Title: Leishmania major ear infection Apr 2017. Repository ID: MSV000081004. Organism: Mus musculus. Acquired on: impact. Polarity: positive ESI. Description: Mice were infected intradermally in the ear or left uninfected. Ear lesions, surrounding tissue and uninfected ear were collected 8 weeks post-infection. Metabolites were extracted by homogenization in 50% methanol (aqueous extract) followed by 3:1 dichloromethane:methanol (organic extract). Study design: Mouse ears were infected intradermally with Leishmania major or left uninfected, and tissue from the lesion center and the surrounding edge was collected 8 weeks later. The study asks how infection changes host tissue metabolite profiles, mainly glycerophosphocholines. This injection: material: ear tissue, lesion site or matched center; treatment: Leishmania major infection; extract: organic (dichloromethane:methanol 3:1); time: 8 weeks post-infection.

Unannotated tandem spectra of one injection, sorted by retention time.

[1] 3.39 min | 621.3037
strong (>30%): 79.062 81.077 86.103 91.061 125.005 184.077 361.275
medium (5-30%): 93.077 95.093 98.990 104.114 105.076 109.106 119.091 121.110 131.092 133.108 135.123 172.960 203.183 283.024 363.295

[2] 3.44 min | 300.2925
strong (>30%): 104.113 125.006 136.938 154.947 172.957 190.967
medium (5-30%): 79.063 81.077 86.104 88.048 93.076 95.094 118.927 128.991 134.042 184.075 210.970 216.977 282.282 283.262 298.347 300.296

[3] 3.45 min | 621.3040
strong (>30%): 86.103 125.006 184.078 322.273
medium (5-30%): 79.062 81.077 91.061 93.077 95.090 98.989 104.113 105.074 119.092 133.108 147.123 203.181 283.022 323.278 337.277 361.273 362.277 619.438

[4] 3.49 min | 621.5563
strong (>30%): 184.078 322.275 619.440
medium (5-30%): 79.062 81.041 81.077 86.103 91.061 93.077 95.092 98.992 105.077 117.077 125.003 283.022 323.277 361.276
weak (<5%): 104.113 203.063 269.230 324.283 339.295

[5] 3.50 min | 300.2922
strong (>30%): 81.077 86.103 88.047 95.092 104.114 136.936 154.949 172.957 184.079 190.968 216.983 282.284 283.264 300.291
medium (5-30%): 83.093 85.106 109.107 125.006 198.974 228.979 284.271 298.347

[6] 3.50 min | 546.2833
strong (>30%): 86.104 125.005 184.078
medium (5-30%): 79.063 81.077 88.046 91.060 93.078 95.091 98.990 104.113 105.077 119.090 190.968 361.276
weak (<5%): 105.052 133.107 143.016 185.082 203.186 363.291 544.343

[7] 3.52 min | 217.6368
strong (>30%): 81.076 93.077 95.093 98.981 112.998 131.009 149.017 167.027
medium (5-30%): 79.061 83.056 86.970 91.060 100.997 105.057 107.089 116.989 119.007 119.090 128.992 132.010 153.946 197.127

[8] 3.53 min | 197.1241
strong (>30%): 79.062 81.077 95.092 98.982 131.007 135.004 167.026
medium (5-30%): 85.004 85.951 91.061 100.997 103.964 105.075 109.107 116.991 119.009 142.996 149.016 171.001 171.026 174.992 187.122

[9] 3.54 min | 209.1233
strong (>30%): 84.966 149.015
medium (5-30%): 81.076 91.063 98.983 102.976 104.034 105.049 112.036 112.994 113.035 121.127 125.066 131.008 132.011 134.999 152.052 172.103 177.159 183.105 185.051 189.051

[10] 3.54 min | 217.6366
strong (>30%): 81.077 95.094 105.078 131.008 149.017 167.029
medium (5-30%): 82.988 86.981 91.059 94.080 96.096 98.982 107.093 108.103 112.997 116.992 135.005 143.069 147.123 185.035 189.048 203.065

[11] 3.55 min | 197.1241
strong (>30%): 79.062 81.077 91.061 93.076 95.092 98.980 113.000 116.992 131.004 149.016 153.010 167.032
medium (5-30%): 74.983 82.986 95.050 103.960 106.057 107.093 156.008 159.037 174.976 192.921

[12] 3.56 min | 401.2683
strong (>30%): 91.063 399.313 401.271
medium (5-30%): 81.080 83.093 85.033 85.055 86.105 98.982 105.053 109.109 110.982 117.075 119.092 131.008 133.106 136.938 149.016 185.134 261.086 339.220 340.224

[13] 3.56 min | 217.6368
strong (>30%): 79.063 81.078 131.007 149.017
medium (5-30%): 91.062 95.090 98.981 100.998 105.056 105.077 111.003 112.998 116.992 119.006 121.107 123.125 153.015 155.037 167.026 197.050 197.126 203.055

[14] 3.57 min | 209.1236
strong (>30%): 84.967 91.064 98.983 102.978 105.049 116.998 117.078 131.005
medium (5-30%): 79.062 81.077 88.025 92.067 95.055 103.059 109.105 115.061 118.043 130.987 138.060 159.044 167.028 181.108

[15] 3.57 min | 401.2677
strong (>30%): 399.309 401.267
medium (5-30%): 76.943 84.052 85.035 86.103 95.093 104.114 105.076 131.007 154.946 159.124 174.987 184.080 310.320 331.220 338.210 340.223 343.191 343.223 344.200 399.223

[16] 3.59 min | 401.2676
strong (>30%): 399.310 401.266
medium (5-30%): 85.036 85.061 86.102 91.059 93.029 96.094 97.973 98.983 105.050 119.095 133.109 136.935 151.012 165.024 184.080 190.966 230.078 249.094 295.204 331.216

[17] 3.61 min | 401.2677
strong (>30%): 85.036 399.309 401.264
medium (5-30%): 74.980 79.028 79.060 86.103 88.042 93.076 95.093 107.092 111.016 129.024 139.037 153.078 154.950 184.078 185.079 271.209 331.225 337.208 399.258

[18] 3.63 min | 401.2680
strong (>30%): 111.013 129.024 185.086 399.311
medium (5-30%): 81.076 85.037 87.015 110.982 118.927 136.936 139.006 140.014 154.945 161.135 172.957 184.079 186.084 190.964 198.981 310.312 313.206 401.269

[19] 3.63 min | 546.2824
strong (>30%): 86.104 125.006 184.078
medium (5-30%): 79.062 81.079 87.108 88.047 91.061 93.077 95.093 98.990 104.114 107.092 119.092 173.026 185.081 361.277 544.336
weak (<5%): 80.065 154.946 190.963 208.004

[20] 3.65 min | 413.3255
strong (>30%): 413.326
medium (5-30%): 86.104 163.023 228.982 331.219 337.217 339.224
weak (<5%): 98.990 107.093 110.983 128.983 131.003 136.936 154.953 184.078 190.973 255.148 286.116 311.194 313.212 358.232 359.252

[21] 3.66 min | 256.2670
strong (>30%): 116.978 256.267
medium (5-30%): 82.073 83.050 85.107 88.081 102.096 133.982 135.971 136.936 145.970 149.007 149.959 151.946 152.962 164.975 166.997 176.993 181.049 190.003 190.969 192.910

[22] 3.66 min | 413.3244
strong (>30%): 413.325
medium (5-30%): 81.075 84.088 136.935 172.956 198.971 313.208 331.217 337.204
weak (<5%): 79.062 121.105 147.000 149.016 154.943 155.022 182.175 190.967 207.055 235.144 329.206 357.234 377.276

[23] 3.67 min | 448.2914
strong (>30%): 86.103 129.023 136.937 154.948 172.955 190.968 228.984
medium (5-30%): 74.983 81.077 83.094 93.078 111.012 131.006 139.057 174.960 180.954 185.086 222.077 246.987 247.988 331.217 441.074

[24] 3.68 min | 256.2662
strong (>30%): 256.266
medium (5-30%): 84.091 88.082 94.074 102.097 103.016 112.038 117.982 118.977 129.985 135.970 136.977 149.951 158.984 163.169 164.971 166.995 168.983 190.005 191.998 218.025 252.944

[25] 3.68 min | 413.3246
strong (>30%): 413.324
medium (5-30%): 86.104 95.056 95.091 98.988 109.107 119.090 125.005 134.065 136.932 154.946 163.022 172.957 190.965 199.158 228.976 272.163 313.207 331.217 339.222 357.232
weak (<5%): 126.074

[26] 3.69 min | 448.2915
strong (>30%): 118.926 129.026 136.936 149.014 172.957 184.078 190.966 228.983
medium (5-30%): 85.036 86.101 93.075 111.014 139.056 152.015 154.944 185.085 192.112 208.973 234.010 240.093 393.037 417.094

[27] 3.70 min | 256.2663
strong (>30%): 256.266
medium (5-30%): 88.083 106.970 109.109 116.978 141.987 149.015 168.985
weak (<5%): 85.106 92.952 93.076 97.102 115.983 121.042 121.110 128.990 130.999 164.968 167.029 192.960 228.985 236.978

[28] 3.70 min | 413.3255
strong (>30%): 413.323
medium (5-30%): 86.105 96.086 109.106 136.935 172.955 180.963 184.075 190.965 198.974 295.185 313.210 331.216 339.225 357.237
weak (<5%): 125.006 137.055 149.016 154.942 179.979 337.207 355.217

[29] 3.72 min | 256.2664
strong (>30%): 256.266
medium (5-30%): 81.077 85.107 88.084 92.951 93.075 95.056 95.093 116.978 125.105 149.955 158.984 164.972 166.991
weak (<5%): 86.965 115.969 119.972 127.970 135.972 137.964 154.946 168.967

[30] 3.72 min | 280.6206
strong (>30%): 86.104 136.938 154.947 172.956 190.967
medium (5-30%): 81.077 97.976 109.104 125.005 131.009 149.022 156.893 165.014 183.073 189.960 192.914 204.072 210.922 212.966 228.944 228.986 253.971

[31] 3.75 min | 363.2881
strong (>30%): 363.289
medium (5-30%): 81.024 82.984 84.023 93.028 97.109 105.055 112.035 112.060 125.004 131.006 137.013 137.030 154.949 167.025 171.016 279.820 331.214 337.203 339.217 357.243 361.327

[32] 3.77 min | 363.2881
strong (>30%): 81.078 363.291
medium (5-30%): 79.062 91.062 93.026 93.063 93.079 94.050 98.984 105.076 112.036 131.007 136.934 149.016 154.943 167.031 172.956 173.055 190.970 231.101 331.207 339.227

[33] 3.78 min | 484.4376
strong (>30%): 85.036
medium (5-30%): 86.104 172.960 184.077 310.309 484.439
weak (<5%): 86.041 98.991 104.112 125.004 129.080 144.106 341.312

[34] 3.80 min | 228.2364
strong (>30%): 228.237
medium (5-30%): 91.062 95.093 98.113 99.110 103.032 112.997 118.970 136.986 143.099 144.967 149.024 151.049 153.025 163.988 171.063 181.114 182.122 190.969 207.078 211.984 217.080

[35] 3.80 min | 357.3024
strong (>30%): 79.062 81.077 93.078 97.071 107.093 109.109 121.108
medium (5-30%): 82.080 83.093 91.061 95.096 97.106 104.113 110.988 135.120 157.026 160.018 247.245 265.251 283.309 337.215 339.279

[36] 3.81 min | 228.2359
strong (>30%): 228.236
medium (5-30%): 81.077 84.088 84.969 91.063 93.023 93.076 97.976 98.979 108.988 117.046 118.977 131.005 133.105 137.030 159.052 163.943 164.908 176.987 180.050 195.075 196.217

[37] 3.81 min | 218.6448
strong (>30%): 81.078 131.008 149.018 167.029
medium (5-30%): 79.057 86.983 88.983 93.078 95.093 97.106 98.982 100.998 102.040 105.054 109.056 109.111 112.998 135.002 153.009 172.041 192.139 207.136

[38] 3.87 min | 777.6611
strong (>30%): 81.078 95.092 184.077
medium (5-30%): 83.093 86.103 93.076 105.076 107.092 109.107 119.091 121.107 123.123 125.005 133.107 135.122 137.139 147.122 149.138 161.137 173.136 185.081 613.569

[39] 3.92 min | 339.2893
strong (>30%): 131.006 339.293
medium (5-30%): 81.077 82.080 83.092 98.982 109.106 140.991 142.989 147.004 149.016 167.005 167.027 172.955 193.053 196.139 223.098 299.229 315.218 317.249 337.165 337.287

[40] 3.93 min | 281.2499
strong (>30%): 79.062 81.077 83.094 93.076 95.093 147.122 154.947
medium (5-30%): 77.015 85.071 91.062 97.106 105.076 107.092 111.083 119.092 123.005 136.934 164.001 190.970 216.983 220.226 225.080

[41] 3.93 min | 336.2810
strong (>30%): 98.982 131.007 149.017 196.146 205.149 299.229 336.283
medium (5-30%): 74.986 93.026 111.992 112.997 116.995 119.007 133.024 135.002 148.010 161.013 167.026 187.142 297.212 315.217 317.237

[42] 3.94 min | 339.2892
strong (>30%): 339.289
medium (5-30%): 74.983 79.064 81.079 93.030 97.069 98.979 105.074 109.108 111.002 116.992 131.006 132.999 167.026 196.145 207.146 281.216 299.224 315.218 317.237 319.195 337.206

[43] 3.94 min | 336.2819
strong (>30%): 98.982 131.007 149.018 167.026 187.139 205.151 299.227 317.235 336.281
medium (5-30%): 85.110 93.029 101.000 112.998 116.992 135.004 153.010 196.145 224.157 279.205 297.213 315.221 333.240

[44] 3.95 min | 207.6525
strong (>30%): 84.967
medium (5-30%): 92.956 93.031 98.976 102.975 116.981 117.997 118.985 120.086 121.072 131.008 135.035 147.011 153.971 165.113

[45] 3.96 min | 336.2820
strong (>30%): 93.027 98.982 131.007 149.019 167.027 196.143 205.149 299.227 315.225 317.236 336.281
medium (5-30%): 82.990 86.980 111.990 115.013 116.991 135.000 169.028 187.138 281.220 297.210 316.223

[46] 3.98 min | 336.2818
strong (>30%): 98.982 112.998 131.007 149.017 167.027 187.142 205.148 299.227 315.225 317.239 336.283
medium (5-30%): 82.987 93.026 116.990 133.023 134.999 148.008 174.992 188.075 196.143 297.215 298.218

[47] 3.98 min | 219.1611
strong (>30%): 98.982 131.008 149.017 167.028
medium (5-30%): 75.017 82.987 84.023 86.112 93.017 133.110 135.001 137.039 159.114 161.121 177.029 178.134 179.137 186.133 187.140 196.146 204.141 205.145

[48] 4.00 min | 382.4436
strong (>30%): 382.442
medium (5-30%): 85.110 331.219
weak (<5%): 76.969 79.063 91.062 96.100 118.932 131.008 133.044 150.999 155.092 237.167 240.096 242.288 276.024 299.228 321.132 336.281 343.195 362.323 375.238

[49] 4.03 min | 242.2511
strong (>30%): 242.253
medium (5-30%): 79.061 83.093 84.088 95.058 98.102 109.070 117.965 131.008 134.993 141.013 149.983 153.004 153.990 155.180 163.991 177.165 184.136 185.049 197.147 203.036 210.924

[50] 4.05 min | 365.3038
strong (>30%): 365.304
medium (5-30%): 98.981
weak (<5%): 81.074 93.029 95.093 109.110 119.092 120.989 125.010 128.995 131.008 132.966 137.015 165.016 171.022 253.152 288.199 317.237 321.212 329.236 359.386 363.293

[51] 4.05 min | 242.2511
strong (>30%): 242.251
medium (5-30%): 79.061 81.030 81.071 84.074 84.085 104.990 113.020 117.964 131.006 147.119 154.899 179.015 189.046 202.925 207.914 224.240 228.067 230.929 236.040
weak (<5%): 121.039 184.886

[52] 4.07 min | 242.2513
strong (>30%): 242.250
medium (5-30%): 79.059 81.079 83.094 84.088 87.062 91.053 95.013 98.099 133.013 148.977 150.005 156.898 157.021 160.932 167.023 198.146 200.147 202.104 209.133 210.929 217.144

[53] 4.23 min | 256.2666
strong (>30%): 256.267
medium (5-30%): 81.077 84.088
weak (<5%): 75.052 83.093 93.080 95.091 97.073 112.971 116.972 119.019 125.124 135.969 141.980 148.977 182.936 187.184 224.237 229.034 234.978 238.255 239.255

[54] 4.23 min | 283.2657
strong (>30%): 83.056 83.092 88.081 95.092 97.109 149.139 265.253
medium (5-30%): 91.062 92.061 97.071 102.100 109.106 116.108 125.104 133.085 163.153 174.955 177.167 183.081 247.176 247.243 259.165

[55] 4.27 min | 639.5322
strong (>30%): 639.535
medium (5-30%): 81.075 85.072 86.105 95.055 98.985 109.110 121.108 125.003 147.125 159.001 184.078 216.986 242.286 283.018 337.026 339.223 361.271 447.294
weak (<5%): 95.073 155.007 248.955

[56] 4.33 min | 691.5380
strong (>30%): 184.078
medium (5-30%): 86.104 125.005 185.080

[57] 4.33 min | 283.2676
strong (>30%): 79.058 81.076 83.092 88.087 91.057 97.107 109.108 110.076 118.932 121.107 136.938 154.939 161.083 167.027 189.130 190.962 194.944 205.043 228.987 238.175 238.255 260.248

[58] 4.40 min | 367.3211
strong (>30%): 81.075 367.322
medium (5-30%): 86.102 104.110 115.985 116.990 124.006 133.117 143.093 157.108 162.952 172.958 181.918 184.077 193.041 199.066 214.099 228.981 243.036 337.210 365.257 365.306

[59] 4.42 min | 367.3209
strong (>30%): 367.319
medium (5-30%): 81.077 86.105 93.075 95.094 97.027 104.111 112.892 119.091 127.007 131.010 147.122 151.838 152.003 162.951 183.006 184.082 210.160 256.905 332.717 346.273 365.304

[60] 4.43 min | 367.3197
strong (>30%): 81.078 131.006 190.968 367.322
medium (5-30%): 79.061 86.105 92.989 98.985 99.991 116.992 136.934 142.972 163.026 180.957 184.077 185.140 189.043 189.960 195.154 208.970 236.234 316.112

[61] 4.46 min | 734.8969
strong (>30%): 184.077
medium (5-30%): 86.104 125.006 185.081
weak (<5%): 104.114 126.060 232.068

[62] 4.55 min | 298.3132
strong (>30%): 298.312
medium (5-30%): 84.097 109.069 137.068 152.961 158.109 160.010 180.168 191.924 256.222 256.270 258.284 268.011
weak (<5%): 115.968 127.007 136.969 223.093 224.246 227.026 234.001 266.953 283.284

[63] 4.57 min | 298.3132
strong (>30%): 298.312
medium (5-30%): 74.944 85.967 131.013 139.087 154.947 194.975 256.268 263.065 268.919 275.747
weak (<5%): 84.968 107.093 120.940 131.092 184.077 194.943 221.085 222.925 230.943 250.942 295.173
